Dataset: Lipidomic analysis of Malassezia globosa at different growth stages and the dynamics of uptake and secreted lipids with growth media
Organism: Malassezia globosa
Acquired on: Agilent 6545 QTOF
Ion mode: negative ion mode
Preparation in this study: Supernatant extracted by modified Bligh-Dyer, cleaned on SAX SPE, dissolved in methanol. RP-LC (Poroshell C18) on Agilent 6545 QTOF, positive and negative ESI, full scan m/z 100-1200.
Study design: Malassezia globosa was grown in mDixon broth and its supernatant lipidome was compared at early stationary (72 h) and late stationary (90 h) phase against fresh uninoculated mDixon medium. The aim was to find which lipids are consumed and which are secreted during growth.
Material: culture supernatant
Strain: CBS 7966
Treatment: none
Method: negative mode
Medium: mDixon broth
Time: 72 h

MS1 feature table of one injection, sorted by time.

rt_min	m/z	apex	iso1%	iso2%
23.83	318.104	1.7e3	-	-
23.83	713.622	1.5e3	59	-
23.83	217.053	1.4e3	-	-
23.83	173.061	1.1e3	-	-
23.83	428.272	2.2e3	-	-
23.83	275.057	1.6e3	-	-
23.83	414.311	1.3e3	-	-
23.83	1679.391	9.5e2	-	-
23.83	284.269	9.0e2	-	-
23.84	233.009	2.1e3	-	-
23.84	189.021	1.0e3	-	-
23.84	317.108	1.0e3	-	-
23.84	146.012	9.1e2	-	-
23.84	232.012	1.7e3	-	-
23.84	165.001	1.4e3	-	-
23.84	502.363	1.2e3	-	-
23.84	216.054	1.1e3	-	-
23.84	272.984	9.9e2	-	-
23.84	204.056	9.2e2	-	-
23.84	136.892	9.1e2	-	-
23.85	500.365	2.1e3	-	-
23.85	1529.356	1.1e3	66	-
23.86	128.002	1.2e3	-	-
23.86	172.064	1.1e3	-	-
23.86	475.319	1.0e3	-	-
23.86	1678.392	1.1e3	-	-
23.87	1605.372	1.0e3	-	-
23.87	373.066	1.0e3	-	-
23.87	1952.471	9.6e2	145	-
23.87	1871.433	9.2e2	98	-
23.88	128.999	1.5e3	-	-
23.88	372.068	1.1e3	-	-
23.88	1937.426	2.3e3	126	-
23.88	415.309	2.0e3	-	-
23.88	1955.471	1.4e3	72	-
23.88	444.354	9.8e2	-	-
23.89	471.333	9.5e2	-	-
23.91	162.007	9.6e2	-	-
23.93	415.317	2.4e3	-	-
23.93	462.315	1.4e3	-	-
